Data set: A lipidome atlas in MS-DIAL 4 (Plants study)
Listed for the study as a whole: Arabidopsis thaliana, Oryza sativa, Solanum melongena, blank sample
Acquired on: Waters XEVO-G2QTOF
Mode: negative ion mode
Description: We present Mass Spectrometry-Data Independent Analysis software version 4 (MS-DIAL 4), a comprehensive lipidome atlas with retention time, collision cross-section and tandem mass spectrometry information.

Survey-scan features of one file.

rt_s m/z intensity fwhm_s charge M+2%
422 245.9474 3.6e2 18 - -
422 127.0542 2.6e2 7 - -
422 585.5113 4.4e2 3 - -
422 219.8491 3.7e2 10 - -
422 696.4686 2.9e2 4 - -
423 694.4555 2.8e2 3 - -
423 952.5131 2.6e2 2 1 -
423 102.9347 2.5e2 3 - -
423 130.0425 2.5e2 1 - -
423 123.0564 3.5e2 4 - -
423 671.4672 3.3e2 10 - -
423 160.9756 3.0e2 3 - -
423 156.8939 2.7e2 2 - -
423 144.8826 5.1e2 3 - -
424 695.4760 2.8e2 3 - -
424 156.9814 4.2e2 2 - -
424 125.0347 3.0e2 6 - -
424 939.5289 2.3e2 5 - -
424 127.0515 4.5e2 3 - -
424 939.5466 4.2e2 3 - -
424 695.4618 3.8e2 3 - -
424 693.4459 3.2e2 3 - -
424 130.9923 2.7e2 4 - -
425 1448.9543 3.7e2 4 - -
425 106.0398 5.1e2 4 - -
425 101.9347 4.5e2 15 - -
425 255.8241 3.7e2 5 - -
425 134.0362 3.4e2 4 - -
425 938.5408 4.6e2 3 - -
425 187.9463 4.0e2 5 - -
425 704.5521 3.6e2 3 - -
425 226.8968 3.0e2 2 - -
425 148.0535 3.0e2 3 - -
425 785.5946 2.7e2 1 - -
425 951.5162 2.4e2 5 - -
425 320.7197 2.3e2 3 - -
426 110.0350 3.1e2 3 - -
426 137.0376 2.5e2 4 - -
426 705.5430 2.3e2 3 - -
426 599.5463 6.6e2 3 1 -
426 802.5284 4.4e2 5 - -
426 679.5338 2.3e2 2 - -
426 844.7464 2.2e2 2 - -
426 1447.9632 4.8e2 5 - -
426 257.8196 4.3e2 8 - -
427 775.5124 3.9e2 5 - -
427 691.4450 2.5e2 5 - -
428 609.4995 6.4e2 5 - -
428 617.5570 3.5e2 4 - -
428 245.9538 2.9e2 2 - -
428 112.9838 2.3e2 2 - -
428 783.5867 6.7e2 5 - -
428 610.5024 4.2e2 4 - -
428 156.9805 2.7e2 7 - -
429 142.8804 4.3e2 4 - -
429 611.4907 3.8e2 5 - -
429 519.5095 2.6e2 3 - -
429 144.8800 4.5e2 6 - -
429 136.0526 3.3e2 9 - -
429 678.5236 3.1e2 5 - -
429 137.0331 2.2e2 5 - -
430 197.8101 5.4e2 7 - -
430 146.9673 2.8e2 5 - -
432 680.5542 4.7e2 4 - -
432 479.4847 2.6e2 4 - -
432 124.0535 6.3e2 4 - -
432 219.8471 3.8e2 2 - -
432 951.5343 3.4e2 3 - -
432 187.9420 3.0e2 2 - -
432 954.5260 2.2e2 3 - -
433 121.0333 2.7e2 1 - -
433 517.4647 2.2e2 2 - -
433 137.0043 3.5e2 2 - -
433 127.0513 3.3e2 3 - -
433 112.9960 3.1e2 3 - -
433 529.4764 2.6e2 2 - -
433 243.9534 2.9e2 1 - -
434 122.0367 3.1e2 3 - -
434 1447.9577 2.3e2 3 - -
434 130.0421 2.3e2 5 - -
434 106.0409 3.9e2 3 - -
434 134.0368 2.9e2 2 - -
434 101.9355 2.8e2 2 - -
434 691.4472 2.9e2 2 - -
434 137.0123 2.5e2 2 - -
434 624.5488 5.2e2 2 - -
434 910.4724 2.9e2 2 - -
435 598.5314 5.6e2 4 - -
435 148.0542 3.7e2 3 - -
435 320.7157 2.8e2 2 - -
435 485.2789 2.7e2 8 - -
435 951.5061 3.6e2 2 - -
435 123.0564 3.3e2 9 - -
435 649.6155 3.3e2 3 - -
435 134.0336 3.0e2 1 - -
435 650.6263 2.9e2 2 - -
435 136.0532 5.5e2 6 - -
435 144.8811 5.0e2 4 - -
435 199.8081 2.8e2 1 - -
435 322.7142 4.3e2 2 - -
